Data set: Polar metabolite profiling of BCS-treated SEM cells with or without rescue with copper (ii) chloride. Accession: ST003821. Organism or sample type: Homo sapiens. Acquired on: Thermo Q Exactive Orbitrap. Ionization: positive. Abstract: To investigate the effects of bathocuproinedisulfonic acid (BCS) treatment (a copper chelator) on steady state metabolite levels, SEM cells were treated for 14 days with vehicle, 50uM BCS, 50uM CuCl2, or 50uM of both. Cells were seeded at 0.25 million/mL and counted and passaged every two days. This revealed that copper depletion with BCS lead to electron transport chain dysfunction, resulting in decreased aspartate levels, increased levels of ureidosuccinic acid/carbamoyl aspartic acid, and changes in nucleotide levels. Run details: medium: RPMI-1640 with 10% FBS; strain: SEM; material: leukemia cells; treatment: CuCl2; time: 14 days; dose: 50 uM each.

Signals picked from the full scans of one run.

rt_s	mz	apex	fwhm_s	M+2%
111	824.611	6.8e5	13	-
111	742.534	6.7e5	10	-
111	740.518	6.2e5	13	-
111	702.536	5.5e5	9	-
111	716.518	5.4e5	10	-
111	438.971	4.8e5	7	-
111	354.335	3.8e5	12	-
111	92.956	3.4e5	9	-
111	738.538	3.3e5	15	-
112	87.175	8.0e5	12	-
112	842.653	8.0e5	16	-
112	780.581	8.0e5	16	-
112	125.000	7.9e5	15	-
112	742.570	7.4e5	12	-
112	820.579	7.4e5	12	-
112	664.524	7.0e5	15	-
112	336.325	6.7e5	19	-
112	89.953	6.1e5	10	-
112	90.177	5.9e5	16	-
112	86.951	5.8e5	9	-
112	90.290	5.3e5	17	-
112	728.518	5.1e5	10	-
112	84.731	4.8e5	12	-
112	864.634	4.7e5	19	-
112	82.951	4.6e5	7	-
112	779.534	4.2e5	9	-
112	89.729	4.1e5	6	-
112	392.253	3.8e5	7	-
112	87.062	3.2e5	6	-
112	85.842	2.7e5	7	-
112	728.552	2.7e5	12	-
114	293.211	7.7e5	15	-
114	284.221	7.0e5	10	-
114	295.189	5.4e5	12	-
114	277.216	5.4e5	13	-
114	408.002	4.9e5	9	-
114	293.174	4.7e5	22	-
114	297.241	4.4e5	15	-
114	823.597	4.0e5	9	-
114	81.618	3.7e5	10	-
